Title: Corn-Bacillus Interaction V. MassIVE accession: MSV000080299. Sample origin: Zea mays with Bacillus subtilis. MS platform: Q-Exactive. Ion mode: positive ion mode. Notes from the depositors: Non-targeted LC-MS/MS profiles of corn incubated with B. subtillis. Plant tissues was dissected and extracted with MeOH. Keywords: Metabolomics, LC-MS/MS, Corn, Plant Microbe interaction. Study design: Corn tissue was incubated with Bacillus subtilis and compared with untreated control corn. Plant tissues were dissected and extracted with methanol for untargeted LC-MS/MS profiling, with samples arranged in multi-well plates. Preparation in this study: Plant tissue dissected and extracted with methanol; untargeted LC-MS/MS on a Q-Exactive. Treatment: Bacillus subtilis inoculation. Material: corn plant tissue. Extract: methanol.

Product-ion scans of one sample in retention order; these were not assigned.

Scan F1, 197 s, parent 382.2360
80.949:3 81.071:2 85.029:3 90.977:2 93.071:3 96.089:2 105.071:3 115.077:3 119.035:2 120.954:2 127.041:3 166.087:100 167.092:13 169.088:3 249.151:16 255.117:9 287.142:3 305.153:11 333.383:2 344.867:2

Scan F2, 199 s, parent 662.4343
85.029:2 99.081:2 101.097:3 115.076:11 117.091:100 118.095:5 121.065:3 175.133:43 176.139:4 233.175:20 291.220:4 309.229:2 447.355:8 448.357:2 483.353:14 484.362:4 498.749:3 526.007:2

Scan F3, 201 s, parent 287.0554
81.071:4 84.082:7 84.960:4 90.977:41 102.092:2 123.118:2 124.088:2 143.096:2 153.020:2 165.115:4 200.055:89 202.111:5 220.935:10 227.120:2 240.915:7 255.116:4 287.055:100

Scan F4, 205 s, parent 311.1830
84.960:1 95.050:1 109.102:1 147.046:1 148.088:1 174.902:1 189.116:1 192.914:2 204.935:1 210.924:1 220.909:1 236.167:1 238.919:1 248.905:5 266.912:4 281.096:1 281.106:1 281.140:6 288.933:2 295.152:3 299.103:3 311.182:100

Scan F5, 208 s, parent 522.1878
267.116:5 279.082:5 280.088:3 293.092:7 295.112:11 296.114:3 303.070:6 311.103:2 321.092:3 325.087:3 325.122:3 339.099:12 340.107:3 341.118:3 353.114:6 367.093:17 368.099:8 369.108:10 399.070:4 399.119:100 400.123:27 401.132:5

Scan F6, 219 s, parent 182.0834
81.071:2 90.948:6 95.050:3 95.086:2 100.076:5 113.964:100 125.060:3 131.974:42 134.049:4 140.069:4 141.959:17 143.054:13 144.064:3 152.062:3 154.992:2 156.138:4 159.067:3 159.969:23 160.078:2 163.114:2

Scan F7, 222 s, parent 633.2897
81.034:19 83.087:9 89.061:2 95.050:13 99.056:3 111.082:9 131.087:3 145.063:10 157.104:7 166.050:83 167.053:10 175.114:8 177.035:3 193.122:65 194.045:100 194.125:11 195.052:12 212.055:54 213.061:6 225.152:44 226.156:9 447.356:7

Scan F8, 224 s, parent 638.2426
95.011:4 96.019:10 97.027:8 113.022:11 114.030:4 125.023:10 127.038:4 128.045:7 141.053:5 157.049:10 169.048:16 185.045:12 186.051:5 200.035:36 251.130:10 265.141:36 266.148:9 379.088:100 380.094:56 381.102:5 430.192:12 548.089:4

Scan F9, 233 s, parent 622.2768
152.034:2 167.044:2 177.065:2 203.045:2 221.057:7 251.066:3 278.074:18 279.061:2 296.089:3 347.171:4 349.182:26 350.192:5 475.232:7 476.232:3 493.234:64 494.238:21 495.241:2 577.262:3 578.272:2 604.277:7 605.271:3 622.277:100

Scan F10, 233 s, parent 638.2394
195.049:4 201.020:9 219.032:7 222.058:7 240.072:5 255.031:9 267.032:6 268.064:18 286.075:7 288.303:5 294.041:8 312.050:88 330.066:27 331.162:14 346.043:6 349.168:37 365.153:18 383.164:22 509.209:18 510.207:5 563.223:7 638.243:100

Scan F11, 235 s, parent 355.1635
81.071:3 90.977:24 102.091:21 124.088:3 140.070:2 160.037:25 174.055:3 175.061:17 188.068:28 189.074:3 202.084:100 203.091:71 204.096:11 220.935:20 246.151:3 257.133:2 276.163:8 288.926:6 306.174:3 308.904:3 323.142:7 355.163:53

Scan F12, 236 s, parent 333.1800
81.071:2 105.071:3 136.113:3 152.072:2 164.109:7 180.102:100 181.108:11 182.118:15 187.078:8 202.110:2 203.072:2 237.130:3 255.142:10 269.133:6 301.147:5 315.163:6

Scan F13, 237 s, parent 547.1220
86.097:3 90.977:3 184.073:36 187.039:13 201.052:29 217.049:2 218.058:15 325.773:2 352.056:67 353.061:24 354.070:2 405.062:3 547.121:100

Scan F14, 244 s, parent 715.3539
79.994:3 107.086:6 163.964:4 166.052:23 553.307:13 575.522:5 715.349:100

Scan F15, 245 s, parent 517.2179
134.983:4 137.060:9 277.184:4 349.200:10 350.207:3 405.175:5 405.225:100 406.228:31 407.238:4 423.243:4 517.216:21

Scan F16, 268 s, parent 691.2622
91.917:6 182.129:6 415.108:6 513.184:9 514.188:8 527.197:6 660.247:10 691.262:100

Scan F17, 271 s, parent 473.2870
84.983:5 105.071:5 148.998:78 347.219:100 348.226:11

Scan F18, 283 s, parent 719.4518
95.086:4 122.008:3 145.912:2 163.076:3 247.132:5 255.141:3 271.172:3 313.180:4 397.241:14 398.241:3 401.196:4 603.278:3 719.449:100

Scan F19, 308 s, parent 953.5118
81.070:4 85.101:2 95.086:4 109.101:3 134.982:11 176.992:6 195.003:100 196.006:4 313.273:22 314.276:6 335.258:3 469.233:33 470.236:9 505.256:2 506.257:2 507.269:27 508.272:7

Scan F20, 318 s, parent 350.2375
79.055:1 81.071:2 93.071:1 95.050:2 95.086:3 105.071:2 107.086:2 109.065:1 119.087:2 121.103:3 123.118:1 133.102:1 135.082:2 145.103:2 233.193:1 235.134:3 249.148:1 308.262:2 350.238:100

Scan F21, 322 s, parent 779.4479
81.070:3 85.028:2 86.097:13 91.039:2 95.086:2 97.028:3 125.000:6 184.073:100 185.077:9 283.151:7 501.230:15 502.234:3 519.292:14 520.297:4 779.455:70

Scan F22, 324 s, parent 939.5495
496.175:3 497.181:22 498.183:9 499.180:3 524.168:9 525.170:5 528.199:3 529.207:4 556.196:94 557.198:49 558.197:17 569.203:8 570.208:6 587.213:3 597.199:12 598.202:6 629.225:100 630.227:59 631.226:20 661.251:34 662.253:23 663.251:7

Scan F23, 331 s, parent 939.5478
496.176:3 497.182:20 498.184:9 499.183:3 524.168:8 525.169:5 529.207:4 556.196:91 557.198:48 558.196:15 569.204:9 570.206:5 587.214:4 597.199:9 598.201:6 629.225:100 630.228:57 631.226:18 647.234:3 661.251:36 662.254:23 663.251:8

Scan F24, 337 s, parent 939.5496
496.175:3 497.182:23 498.184:12 499.181:3 515.191:2 524.168:8 525.167:4 529.207:3 556.196:100 557.198:52 558.197:17 569.204:9 570.207:6 587.215:3 597.200:9 598.202:5 629.225:80 630.227:47 631.226:15 661.251:28 662.254:16 663.252:6

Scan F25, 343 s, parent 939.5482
496.174:3 497.182:22 498.184:11 499.182:3 515.191:3 524.168:7 525.167:4 529.208:2 556.196:99 557.198:53 558.197:16 569.204:9 570.207:6 587.211:4 597.200:8 598.201:5 629.224:100 630.227:56 631.226:16 661.251:33 662.254:18 663.251:6

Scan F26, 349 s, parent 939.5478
496.175:4 497.181:25 498.183:12 499.179:4 524.167:9 525.165:5 529.208:4 556.196:100 557.198:53 558.197:17 569.203:9 570.207:5 574.204:3 587.213:3 597.199:9 598.201:5 629.225:90 630.227:56 631.226:15 661.250:33 662.254:18 663.253:6

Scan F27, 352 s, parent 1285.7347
459.228:3 485.233:4 503.252:3 535.280:3 536.284:3 545.178:3 545.255:77 546.258:27 547.272:2 564.278:2 573.250:16 574.251:6 605.276:47 606.279:18 623.142:3 623.286:100 624.290:38 625.304:3

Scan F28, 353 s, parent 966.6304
203.107:14 219.174:4 259.169:100 260.172:18 372.170:3 390.189:3 404.198:4

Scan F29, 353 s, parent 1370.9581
327.077:4 383.141:17 384.145:5 439.203:43 440.206:14 495.266:100 496.269:32 497.272:4 551.328:54 552.332:22 553.336:3 607.391:59 608.394:30 609.396:5 663.454:92 664.457:47 665.460:7 708.511:8 709.516:4

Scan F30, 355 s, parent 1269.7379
461.232:3 547.270:18 548.273:7 607.291:100 608.294:39 609.297:4

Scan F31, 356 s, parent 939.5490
81.071:2 95.086:4 121.102:3 321.249:5 497.181:18 498.184:9 524.170:7 525.178:4 556.196:85 557.198:48 558.196:17 569.216:10 570.217:5 597.214:6 598.216:5 629.124:3 629.225:100 630.227:64 631.225:21 661.251:37 662.253:21 663.247:7

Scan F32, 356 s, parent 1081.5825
461.242:4 547.270:22 548.271:9 607.151:3 607.292:100 608.294:42 609.301:6

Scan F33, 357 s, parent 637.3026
205.170:10 223.144:31 251.139:18 269.149:44 311.160:21 317.185:9 335.196:20 353.207:17 363.264:15 381.275:21 423.285:12 465.332:14 485.234:11 535.272:15 545.254:100 546.258:47 573.250:20 574.252:11 577.457:12 605.276:47 606.280:26 637.302:67

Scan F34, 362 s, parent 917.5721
465.229:31 503.245:89 504.245:36 521.261:39 547.234:32 551.267:30 552.274:40 565.245:85 566.248:25 579.261:86 580.264:39 581.261:16 606.247:20 607.254:56 608.257:20 609.261:18 639.282:100 640.283:45 641.261:45 885.554:43 886.551:30 917.579:43

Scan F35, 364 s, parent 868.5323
95.086:5 136.077:8 152.070:17 167.094:100 168.102:10 255.079:5 315.096:23 316.105:4 343.099:5 369.114:10 375.119:83 376.121:17 391.121:4 419.153:16 510.199:8 531.245:5 533.255:35 534.256:21 591.260:29 592.268:19 593.276:46 594.281:24

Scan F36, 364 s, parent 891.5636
423.218:75 424.223:24 481.223:9 483.243:11 495.239:18 496.246:18 509.229:11 511.237:7 525.247:8 527.265:15 568.268:7 569.274:30 570.262:31 571.255:76 572.258:29 612.258:79 613.264:100 614.268:31 847.580:7 849.553:13 850.562:8 891.561:17

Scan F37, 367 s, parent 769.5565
102.069:5 117.091:7 124.082:4 146.096:5 242.154:18 243.137:8 260.165:11 261.152:5 262.257:5 270.149:16 288.159:29 306.169:18 316.153:16 317.162:5 334.165:78 335.168:19 352.176:100 353.179:18 394.192:5 408.239:27 409.240:8 447.355:6

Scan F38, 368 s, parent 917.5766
465.229:29 480.250:14 503.245:100 504.248:32 521.257:31 547.237:23 548.237:15 552.272:31 565.245:64 566.248:26 579.261:63 580.266:37 581.239:63 599.250:33 607.255:44 608.257:16 639.282:63 640.286:33 859.539:25 885.555:26 886.557:23 917.577:31

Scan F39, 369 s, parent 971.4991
81.071:4 95.086:7 519.403:14 555.194:4 556.197:7 557.200:9 591.174:29 592.172:13 619.167:43 620.170:27 621.182:9 623.198:24 624.197:14 628.225:8 629.226:8 651.194:100 652.195:49 653.198:13 660.241:4 661.200:6 693.220:13 694.223:9

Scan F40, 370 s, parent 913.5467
445.208:23 446.211:9 459.223:16 473.231:51 474.236:28 495.239:41 496.247:14 517.221:100 518.226:77 519.242:28 531.245:6 532.245:6 559.240:15 590.259:18 591.258:72 592.262:27 593.277:7 635.246:47 636.249:33 637.243:8 854.167:6 913.544:48

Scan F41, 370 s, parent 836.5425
83.086:5 97.101:5 325.120:4 327.134:7 343.129:21 344.132:5 371.124:5 388.172:6 390.182:4 403.150:100 404.153:23 416.161:12 418.177:5 434.171:11 444.157:6 462.166:54 463.169:18 494.192:63 495.196:19 526.220:5 681.450:8 682.452:5

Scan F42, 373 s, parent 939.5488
497.182:26 498.183:13 524.166:11 525.212:8 526.224:7 527.210:9 556.196:99 557.198:50 558.196:16 569.203:12 570.207:8 597.199:13 598.201:7 601.230:23 602.232:21 603.231:10 629.225:100 630.227:56 631.226:18 661.251:38 662.254:21 663.250:7

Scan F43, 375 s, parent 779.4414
81.071:8 83.086:2 86.097:2 89.060:2 95.086:4 102.069:6 109.102:5 117.092:2 134.983:5 137.060:12 146.096:5 151.076:4 184.073:37 277.185:8 319.190:2 349.198:8 589.456:6 590.460:3 667.455:100 668.457:53 669.456:10 779.446:26

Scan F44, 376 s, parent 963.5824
83.086:8 529.235:10 559.239:13 585.211:14 593.239:18 603.223:28 604.228:13 611.262:11 621.236:18 625.278:9 635.251:69 636.253:34 652.264:10 653.261:100 654.265:54 655.277:9 685.287:21 686.288:13 797.514:14 931.576:10 932.580:11 963.594:27

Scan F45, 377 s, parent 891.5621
423.218:52 424.223:20 440.228:6 481.226:9 483.247:7 495.240:15 496.251:11 509.230:13 510.236:6 525.248:8 527.267:12 568.279:6 569.264:22 570.263:28 571.255:81 572.261:31 612.258:88 613.265:100 614.270:31 849.552:13 850.558:10 891.559:15

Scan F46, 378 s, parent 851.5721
253.138:19 351.104:12 358.162:14 369.108:35 376.173:9 389.181:16 390.181:45 391.194:12 404.197:100 405.202:52 406.215:17 419.146:60 498.186:19 523.234:27 524.245:10 541.245:77 542.249:31 557.249:10 572.273:14 573.271:97 574.276:27 697.440:18

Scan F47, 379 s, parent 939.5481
497.181:18 498.184:9 514.180:8 524.166:9 525.220:17 526.219:13 527.212:9 555.188:11 556.196:95 557.197:49 558.197:15 569.204:9 597.199:11 601.230:49 602.233:47 603.231:25 629.225:100 630.227:59 631.226:20 661.251:38 662.254:20 663.252:8

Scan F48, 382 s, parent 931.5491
81.070:5 117.092:8 313.277:3 493.230:5 507.240:5 517.229:6 537.260:6 538.265:6 551.241:6 561.223:7 565.246:100 566.250:88 567.254:23 593.243:17 594.258:7 595.264:6 621.245:9 623.262:6 625.272:5 653.262:53 654.266:25 655.278:12

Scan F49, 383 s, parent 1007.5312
497.187:9 498.188:8 526.223:11 555.197:8 556.196:96 557.201:46 558.208:12 570.219:8 597.211:8 601.229:47 602.236:42 603.245:24 607.223:18 608.227:7 629.225:100 630.227:60 631.238:11 647.256:7 651.216:8 661.255:50 662.268:28 683.237:7

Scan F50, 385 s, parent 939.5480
497.182:20 498.184:10 513.176:7 514.180:8 524.167:7 525.221:12 526.220:12 555.189:8 556.196:98 557.198:54 558.197:16 569.204:9 597.199:9 601.230:44 602.233:43 603.232:21 629.225:100 630.228:59 631.226:21 661.251:39 662.253:20 663.251:8

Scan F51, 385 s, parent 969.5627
285.126:6 523.173:56 524.176:21 527.202:22 528.201:7 551.198:9 555.187:100 556.204:41 557.202:17 586.221:20 587.216:7 595.190:19 627.211:75 628.211:39 629.220:15 659.235:40 660.248:16 661.238:8 690.281:5 691.259:39 692.278:21 738.970:5

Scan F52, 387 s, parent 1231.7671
203.110:17 203.146:9 219.175:100 220.182:24 259.169:54 260.172:53 261.180:24 301.176:28 369.203:28 413.238:18 427.250:8 631.412:15 703.429:9 937.574:6 994.631:7 1119.668:6 1157.696:26 1158.712:18 1198.757:31 1199.801:23 1200.774:6 1231.785:15

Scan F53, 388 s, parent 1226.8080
188.083:2 203.107:15 217.159:2 219.175:8 259.169:100 260.172:17

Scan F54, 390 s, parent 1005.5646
81.071:3 91.040:3 97.029:4 108.117:3 351.882:3 405.143:5 556.198:35 597.211:4 601.243:5 629.226:42 659.371:15 661.260:17 681.347:23 682.354:6 937.587:100 938.590:71 939.602:12

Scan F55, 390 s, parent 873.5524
83.086:3 95.086:3 97.102:3 435.227:4 461.197:8 462.202:8 463.212:5 507.246:5 508.255:3 535.117:3 535.156:3 535.234:100 536.237:43 537.248:4 563.234:3 567.264:5 594.247:16 595.256:79 596.259:32 597.259:5 873.553:26

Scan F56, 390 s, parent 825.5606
81.071:7 95.087:5 102.069:5 107.086:4 117.092:5 151.077:3 260.164:25 262.253:16 270.153:8 288.159:28 289.167:5 306.169:21 307.178:5 316.160:8 334.165:100 335.168:20 352.176:34 353.181:10 447.354:3 464.308:5 519.292:10 825.548:30

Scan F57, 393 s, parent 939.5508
496.174:2 497.181:18 498.184:9 499.183:2 515.189:2 524.167:6 525.166:3 556.196:95 557.198:50 558.197:16 569.204:8 570.206:5 587.214:3 597.199:7 598.201:4 629.225:100 630.227:56 631.226:18 647.233:2 661.251:30 662.254:18 663.251:5

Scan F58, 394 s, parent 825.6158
102.069:4 117.092:4 226.126:4 242.154:17 243.140:4 244.173:4 260.165:15 261.151:4 262.253:14 270.149:19 288.159:33 289.167:5 298.150:5 306.169:31 307.175:6 316.154:19 317.163:4 334.165:73 335.169:13 352.176:100 353.179:24 447.354:4

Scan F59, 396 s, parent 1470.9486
497.181:13 498.185:8 499.182:3 524.167:4 525.169:3 556.196:90 557.198:59 558.197:25 569.204:8 570.205:6 587.217:3 597.200:6 598.201:4 629.225:100 630.227:71 631.226:31 632.231:3 661.251:27 662.253:22 663.251:10 939.548:3 940.550:3

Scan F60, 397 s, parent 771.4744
83.086:3 102.069:3 117.092:4 315.066:3 333.016:3 333.071:100 334.075:16 347.087:12 365.098:51 366.101:10 369.115:4 379.114:12 380.122:3 429.129:10 430.142:3 461.164:3
